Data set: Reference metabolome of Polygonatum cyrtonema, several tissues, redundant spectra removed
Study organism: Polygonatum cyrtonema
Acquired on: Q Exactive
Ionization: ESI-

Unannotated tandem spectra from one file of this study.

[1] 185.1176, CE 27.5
mz <- c(115.039, 185.118, 59.013, 167.107, 71.049, 141.091, 71.012, 65.013, 158.035, 116.042, 121.051, 113.023, 183.102, 144.056, 159.067, 116.025, 139.112, 61.987, 69.033, 97.065, 111.081, 123.081)
intensity <- c(100, 81, 43, 16, 8, 5, 5, 4, 4, 4, 4, 3, 3, 2, 2, 2, 2, 2, 2, 2, 2, 2)

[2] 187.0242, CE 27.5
mz <- c(111.008, 125.096, 73.028, 67.018, 143.034, 99.044, 99.008, 160.051, 97.065, 126.100, 133.040, 123.081, 65.013, 97.028, 112.011, 65.002, 57.033, 146.035, 118.040, 65.997, 70.911, 115.039)
intensity <- c(100, 85, 62, 42, 21, 16, 16, 11, 10, 7, 5, 5, 5, 5, 4, 4, 3, 3, 3, 3, 2, 2)

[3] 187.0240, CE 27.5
mz <- c(111.008, 73.028, 67.018, 143.034, 99.044, 99.008, 112.011, 65.002, 97.028, 115.039, 83.013, 58.005, 81.033, 125.096, 68.021, 144.037)
intensity <- c(100, 53, 29, 17, 12, 4, 4, 3, 3, 2, 2, 1, 1, 1, 1, 1)

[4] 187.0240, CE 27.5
mz <- c(111.008, 73.028, 67.018, 143.034, 99.044, 112.011, 97.028, 65.002, 99.008, 74.031, 83.013, 115.039, 81.033, 58.005, 187.024, 144.036)
intensity <- c(100, 56, 25, 19, 11, 5, 4, 4, 3, 2, 2, 1, 1, 1, 1, 1)

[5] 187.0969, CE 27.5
mz <- c(125.096, 187.097, 97.065, 111.008, 126.100, 73.028, 123.081, 67.018, 160.051, 57.033, 169.086, 143.107, 143.034, 99.044, 133.040, 65.013, 99.008, 145.051)
intensity <- c(100, 42, 13, 10, 7, 6, 6, 5, 4, 4, 3, 2, 2, 2, 2, 2, 2, 1)

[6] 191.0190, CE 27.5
mz <- c(111.008, 85.028, 73.028, 117.018, 72.992, 173.008, 154.998, 129.018, 191.019, 99.008, 101.023, 112.011, 67.017, 83.013, 57.033, 103.039, 86.031)
intensity <- c(100, 38, 26, 24, 22, 20, 17, 12, 10, 4, 4, 4, 2, 2, 2, 2, 1)

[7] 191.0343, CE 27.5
mz <- c(121.028, 85.028, 111.008, 191.035, 147.044, 87.008, 122.032, 93.033, 127.039, 59.013, 119.049, 176.010, 71.013, 111.044)
intensity <- c(100, 14, 10, 9, 8, 6, 6, 4, 2, 2, 2, 2, 1, 1)

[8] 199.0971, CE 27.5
mz <- c(155.107, 156.110, 137.096, 199.097, 172.051, 73.028)
intensity <- c(100, 8, 7, 7, 1, 1)

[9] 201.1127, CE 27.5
mz <- c(201.113, 139.112, 183.102, 59.013, 57.033, 140.115, 173.024, 111.080, 132.056, 65.013, 175.062, 87.044, 137.096, 157.123, 133.040, 184.105, 82.040, 174.066, 99.925, 117.034, 160.050, 159.066)
intensity <- c(100, 91, 35, 17, 7, 7, 7, 5, 4, 3, 3, 3, 3, 3, 2, 2, 2, 2, 2, 2, 2, 2)

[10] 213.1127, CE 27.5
mz <- c(169.123, 213.113, 151.112, 183.138, 195.138, 170.126, 59.012, 65.013, 187.062, 172.062, 171.067, 144.055, 184.142, 186.065, 61.987, 195.103, 123.044, 69.033, 91.029, 172.050)
intensity <- c(100, 15, 13, 12, 10, 7, 3, 2, 2, 2, 2, 2, 1, 1, 1, 1, 1, 1, 1, 1)

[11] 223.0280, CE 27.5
mz <- c(223.028, 74.989, 149.009, 93.000, 206.996, 61.987, 59.966, 75.961, 150.009, 150.988, 75.989, 207.998, 208.037)
intensity <- c(100, 17, 13, 8, 6, 2, 1, 1, 1, 1, 1, 1, 1)

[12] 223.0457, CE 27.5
mz <- c(85.028, 223.045, 205.035, 129.018, 111.008, 71.013, 72.992, 125.023, 57.033, 147.029, 59.013, 101.023, 75.008, 83.013, 99.007, 81.033, 87.007, 208.037, 187.024, 84.020, 55.017, 193.013)
intensity <- c(100, 63, 53, 49, 49, 19, 19, 17, 15, 15, 13, 12, 10, 10, 7, 6, 6, 6, 5, 5, 5, 4)

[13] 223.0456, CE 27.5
mz <- c(85.028, 111.008, 205.035, 223.045, 129.018, 57.033, 101.023, 71.013, 83.012, 59.013, 75.007, 208.037, 72.992, 147.029, 55.018, 87.007, 73.028, 193.013, 84.020, 161.044, 68.997, 187.023)
intensity <- c(100, 46, 36, 30, 26, 16, 15, 15, 11, 10, 7, 5, 5, 5, 5, 5, 3, 3, 3, 3, 2, 2)

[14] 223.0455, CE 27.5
mz <- c(85.028, 111.008, 205.035, 223.045, 129.018, 57.033, 101.023, 71.013, 83.013, 59.013, 208.037, 149.023, 147.029, 193.014, 75.008, 164.047, 72.992, 87.007, 73.028, 55.017, 187.024, 84.020)
intensity <- c(100, 50, 47, 32, 32, 16, 15, 14, 12, 11, 9, 9, 8, 7, 6, 5, 5, 4, 3, 3, 3, 2)

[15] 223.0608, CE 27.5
mz <- c(208.037, 193.014, 223.061, 149.023, 164.047, 121.028, 93.033, 179.071, 152.011, 163.039, 165.019, 135.044, 169.050, 209.041, 194.017, 165.050, 137.024, 167.034, 150.027, 151.039, 179.036, 180.042)
intensity <- c(100, 57, 56, 50, 34, 22, 16, 15, 15, 14, 11, 10, 7, 7, 4, 3, 2, 2, 2, 1, 1, 1)

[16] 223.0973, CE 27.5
mz <- c(179.107, 135.117, 208.037, 59.012, 193.013, 149.024, 71.012, 180.110, 101.023, 73.028, 164.047, 196.063, 85.028, 71.000, 223.098, 97.028, 65.013, 197.046, 121.028, 151.040, 163.039, 161.097)
intensity <- c(100, 31, 27, 17, 17, 13, 9, 9, 8, 7, 7, 7, 7, 5, 5, 5, 5, 4, 4, 4, 4, 4)

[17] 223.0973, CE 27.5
mz <- c(179.107, 135.117, 180.110, 61.987, 208.038, 70.896, 59.012, 161.096, 193.014, 71.013, 223.097, 83.049, 121.028, 82.045)
intensity <- c(100, 26, 11, 10, 8, 8, 8, 7, 6, 5, 4, 4, 4, 3)

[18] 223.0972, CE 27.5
mz <- c(179.107, 135.117, 180.110, 161.096, 59.013, 61.987)
intensity <- c(100, 35, 11, 8, 6, 4)

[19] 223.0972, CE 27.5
mz <- c(179.107, 61.987, 135.117, 208.038, 59.012, 193.014, 73.028, 101.023, 71.013, 85.028, 176.836, 161.096, 149.023, 151.039, 111.044, 123.043, 137.023, 179.072, 83.049, 93.000, 105.999, 196.063)
intensity <- c(100, 45, 33, 23, 22, 21, 14, 12, 10, 10, 9, 9, 9, 8, 7, 7, 6, 5, 5, 5, 5, 5)

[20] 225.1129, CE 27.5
mz <- c(225.113, 181.123, 163.112, 61.987, 73.028, 95.049, 182.126, 211.257, 184.949)
intensity <- c(100, 81, 16, 11, 10, 9, 5, 4, 4)

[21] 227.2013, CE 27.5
mz <- c(227.201, 70.385, 70.388, 148.967)
intensity <- c(100, 1, 1, 1)

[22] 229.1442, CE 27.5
mz <- c(229.144, 167.143, 211.133, 212.137, 168.147, 165.128, 174.031, 57.033, 185.154, 99.925, 139.112, 206.022)
intensity <- c(100, 33, 31, 3, 2, 1, 1, 1, 1, 1, 1, 1)

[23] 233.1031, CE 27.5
mz <- c(233.103, 217.072, 149.009, 218.073, 74.989, 134.993, 59.012, 150.008, 161.063, 93.000, 136.972, 159.084, 215.056, 173.045, 93.033)
intensity <- c(100, 98, 75, 11, 8, 8, 5, 5, 4, 4, 3, 2, 2, 1, 1)

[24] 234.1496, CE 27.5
mz <- c(234.149, 218.118, 59.013, 71.012, 179.071, 207.138, 191.071)
intensity <- c(100, 3, 2, 1, 1, 1, 1)

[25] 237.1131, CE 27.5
mz <- c(149.096, 150.100, 133.065, 237.113, 123.081, 193.087, 107.085)
intensity <- c(100, 7, 5, 3, 2, 1, 1)

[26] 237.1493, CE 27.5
mz <- c(237.149, 123.081, 59.013, 97.065, 69.033, 147.117, 175.148, 139.075, 121.101, 167.070, 219.139, 70.997, 124.084, 71.012, 176.151, 61.987, 220.146, 95.049, 221.241, 93.069, 98.068, 217.054)
intensity <- c(100, 81, 75, 71, 32, 19, 16, 12, 11, 9, 9, 5, 4, 3, 3, 2, 2, 2, 2, 2, 2, 2)

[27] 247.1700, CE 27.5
mz <- c(247.170, 184.001, 79.956, 71.012, 176.993)
intensity <- c(100, 5, 1, 1, 1)

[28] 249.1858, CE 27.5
mz <- c(249.186, 70.025, 59.012, 205.196, 231.174, 83.049, 112.922)
intensity <- c(100, 4, 4, 3, 2, 1, 1)

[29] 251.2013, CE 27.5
mz <- c(251.201, 59.013, 233.190, 71.013)
intensity <- c(100, 3, 1, 1)

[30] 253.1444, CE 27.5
mz <- c(141.055, 59.013, 111.080, 253.144, 71.013, 101.023, 155.071, 191.143, 235.134, 97.065, 89.023, 173.132, 143.070, 58.005, 69.033, 121.065, 135.081, 207.138, 57.033, 125.060, 139.075, 209.118)
intensity <- c(100, 95, 76, 48, 28, 22, 21, 21, 17, 16, 16, 14, 11, 10, 10, 8, 8, 8, 8, 8, 8, 8)
